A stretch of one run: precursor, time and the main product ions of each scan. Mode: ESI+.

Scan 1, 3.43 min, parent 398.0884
+++ (above 50% of base peak):
398.088
++ (10-50%):
199.017; 301.035
+ (below 10%):
77.889; 157.990; 166.990; 181.006; 182.014; 185.001; 210.009; 216.019; 224.996; 241.015; 283.025; 291.030; 313.035; 333.026; 356.076

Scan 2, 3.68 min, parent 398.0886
+++ (above 50% of base peak):
398.088
++ (10-50%):
199.016; 301.036
+ (below 10%):
77.892; 77.896; 112.076; 157.990; 166.991; 182.014; 185.000; 210.010; 224.996; 265.079; 266.083; 283.025; 291.030; 309.043; 333.025

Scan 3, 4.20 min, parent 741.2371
+++ (above 50% of base peak):
741.237
++ (10-50%):
199.017; 201.032; 370.092; 398.088; 455.110; 541.159; 569.154
+ (below 10%):
112.076; 183.022; 238.028; 240.044; 278.060; 397.065; 427.117; 512.133; 586.180; 713.240

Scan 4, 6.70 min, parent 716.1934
+++ (above 50% of base peak):
224.055; 252.087
++ (10-50%):
137.023; 178.050; 196.061; 206.045
+ (below 10%):
134.081; 150.056; 185.092; 242.066; 311.683; 321.107; 475.137

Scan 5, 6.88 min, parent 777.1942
+++ (above 50% of base peak):
597.151
++ (10-50%):
379.106; 404.115; 405.122; 462.145; 540.132; 641.177; 733.169; 777.192
+ (below 10%):
157.969; 243.089; 321.078; 322.084; 335.761; 348.066; 378.098; 483.070; 496.099

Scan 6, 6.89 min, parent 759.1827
+++ (above 50% of base peak):
623.167; 759.184
++ (10-50%):
348.064; 361.098; 404.114; 405.122; 540.131
+ (below 10%):
137.024; 141.102; 194.081; 308.009; 330.055; 347.057; 365.068; 374.079; 488.159; 522.119; 568.127

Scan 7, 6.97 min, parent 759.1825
+++ (above 50% of base peak):
623.167; 759.183
++ (10-50%):
348.064; 361.098; 404.114; 405.122; 540.131
+ (below 10%):
137.023; 141.103; 194.082; 308.010; 330.055; 347.057; 365.067; 374.081; 387.077; 488.160; 568.123

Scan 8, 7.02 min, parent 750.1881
+++ (above 50% of base peak):
513.125; 750.189
++ (10-50%):
531.136
+ (below 10%):
96.081; 137.024; 141.102; 311.694; 430.090; 446.085; 448.099; 455.082; 456.067; 487.112; 495.116; 496.099; 541.123; 549.147

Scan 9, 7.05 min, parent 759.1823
+++ (above 50% of base peak):
405.122; 623.167; 759.183
++ (10-50%):
348.064; 404.114; 540.131
+ (below 10%):
77.919; 77.923; 137.023; 194.082; 308.010; 311.687; 311.716; 347.056; 361.096; 365.067; 471.132; 522.116

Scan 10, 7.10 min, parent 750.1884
+++ (above 50% of base peak):
513.126; 750.189
++ (10-50%):
531.136
+ (below 10%):
77.919; 77.923; 311.673; 311.704; 455.086; 456.072; 495.115; 514.110; 549.151; 597.147

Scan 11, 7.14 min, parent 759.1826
+++ (above 50% of base peak):
623.167; 759.182
++ (10-50%):
311.704; 348.062; 404.115; 405.122
+ (below 10%):
77.919; 77.923; 77.927; 137.023; 194.081; 311.674; 311.733; 330.053; 361.095; 365.067; 470.131; 540.129

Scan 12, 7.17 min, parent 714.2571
+++ (above 50% of base peak):
714.257
++ (10-50%):
311.707; 478.174; 495.203; 578.242
+ (below 10%):
77.915; 77.920; 77.924; 137.023; 141.102; 181.855; 192.066; 285.105; 311.676; 311.737; 412.403; 477.192; 521.184

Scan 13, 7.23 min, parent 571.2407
+++ (above 50% of base peak):
194.081; 571.241
++ (10-50%):
137.023; 141.102; 142.086; 192.066; 233.092; 277.118; 352.187; 391.197; 435.224
+ (below 10%):
77.917; 77.921; 185.129; 197.128; 199.144; 311.664; 311.695

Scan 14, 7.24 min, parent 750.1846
+++ (above 50% of base peak):
750.188
++ (10-50%):
513.127; 531.135
+ (below 10%):
77.889; 77.893; 77.897; 77.900; 103.948; 141.102; 339.972; 420.909; 454.504; 561.225

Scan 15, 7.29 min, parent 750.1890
+++ (above 50% of base peak):
513.125; 750.189
++ (10-50%):
531.136
+ (below 10%):
103.110; 289.265

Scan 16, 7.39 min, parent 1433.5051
+++ (above 50% of base peak):
592.240; 728.255
++ (10-50%):
548.212
+ (below 10%):
77.917; 282.686; 399.200; 404.734; 456.224; 947.012

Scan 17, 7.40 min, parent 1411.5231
+++ (above 50% of base peak):
706.273
++ (10-50%):
137.024; 141.102; 194.082; 233.092; 277.117; 311.669
+ (below 10%):
192.064; 220.061; 268.017; 487.215; 526.227; 570.254; 706.155; 760.007; 806.535; 923.875; 1389.884

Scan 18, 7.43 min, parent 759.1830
+++ (above 50% of base peak):
623.168; 759.183
++ (10-50%):
348.065; 404.114; 405.122; 540.128
+ (below 10%):
137.023; 141.102; 194.081; 204.080; 308.010; 322.085; 330.053; 347.057; 361.098; 365.066; 431.103; 522.118

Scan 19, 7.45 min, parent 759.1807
+++ (above 50% of base peak):
623.167; 759.182
++ (10-50%):
348.064; 361.099; 404.114; 405.122; 540.130
+ (below 10%):
137.023; 194.081; 308.010; 322.085; 330.054; 347.057; 365.067; 387.073; 431.102; 488.154; 568.125

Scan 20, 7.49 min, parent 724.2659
+++ (above 50% of base peak):
137.023; 155.070; 194.081; 487.219
++ (10-50%):
87.045; 141.102; 192.066; 210.077; 233.093; 259.118; 277.121; 351.204; 443.194; 588.263
+ (below 10%):
173.082; 238.072; 251.141; 311.681

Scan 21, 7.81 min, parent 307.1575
+++ (above 50% of base peak):
229.001
++ (10-50%):
203.027; 213.006; 214.986; 219.989; 230.981; 232.997; 239.059; 247.012; 255.053; 257.033; 261.015; 307.157
+ (below 10%):
197.012; 198.991; 225.044; 241.038; 267.089

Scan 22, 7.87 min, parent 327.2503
+++ (above 50% of base peak):
309.242
++ (10-50%):
95.016; 291.232
+ (below 10%):
77.006; 81.070; 93.070; 95.086; 99.081; 107.086; 165.127; 193.159

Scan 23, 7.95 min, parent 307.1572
+++ (above 50% of base peak):
229.002
++ (10-50%):
197.011; 198.991; 213.007; 214.986; 219.989; 230.981; 239.058; 241.037; 247.012; 255.054; 257.032; 261.015; 307.158
+ (below 10%):
225.043; 232.996; 243.068; 283.085

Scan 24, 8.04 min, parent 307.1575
+++ (above 50% of base peak):
229.002
++ (10-50%):
213.006; 214.986; 219.989; 230.980; 232.997; 239.059; 241.038; 247.012; 255.054; 257.033; 261.015; 307.158
+ (below 10%):
197.011; 198.991; 225.043; 267.090; 283.086

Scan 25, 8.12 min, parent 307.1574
+++ (above 50% of base peak):
229.001
++ (10-50%):
197.011; 213.006; 214.986; 219.989; 230.981; 239.059; 247.012; 255.053; 257.032; 261.015; 307.157
+ (below 10%):
198.991; 225.044; 232.996; 241.038; 267.090; 283.085

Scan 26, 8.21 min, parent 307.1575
+++ (above 50% of base peak):
229.001
++ (10-50%):
213.007; 214.986; 219.988; 225.042; 230.981; 239.058; 241.038; 247.011; 255.053; 257.033; 261.015; 307.157
+ (below 10%):
197.012; 198.990; 232.997; 248.991; 283.085

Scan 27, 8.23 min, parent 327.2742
+++ (above 50% of base peak):
95.016
++ (10-50%):
77.006; 327.272
+ (below 10%):
81.070; 95.086; 97.102; 118.032; 309.261

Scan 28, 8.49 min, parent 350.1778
+++ (above 50% of base peak):
309.151; 327.162
++ (10-50%):
307.135; 311.739; 350.180
+ (below 10%):
77.921; 77.927; 77.931; 89.060; 151.098; 231.000; 301.830; 305.121; 311.700; 325.146

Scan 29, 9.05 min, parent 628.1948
+++ (above 50% of base peak):
285.010; 355.070
++ (10-50%):
91.058; 223.064; 225.043; 268.979; 281.051; 299.062; 359.029; 371.102; 429.089
+ (below 10%):
149.045; 167.055; 227.023; 297.083; 311.695; 311.728; 373.080

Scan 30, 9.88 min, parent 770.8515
+++ (above 50% of base peak):
226.951
++ (10-50%):
90.977; 158.964; 362.926; 430.914

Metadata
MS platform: Q Exactive
Sample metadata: material: siderophore standard mixture; treatment: no iron added; run type: standard; ph: 2
Project: Iron titration into siderophore standards - negative ionization
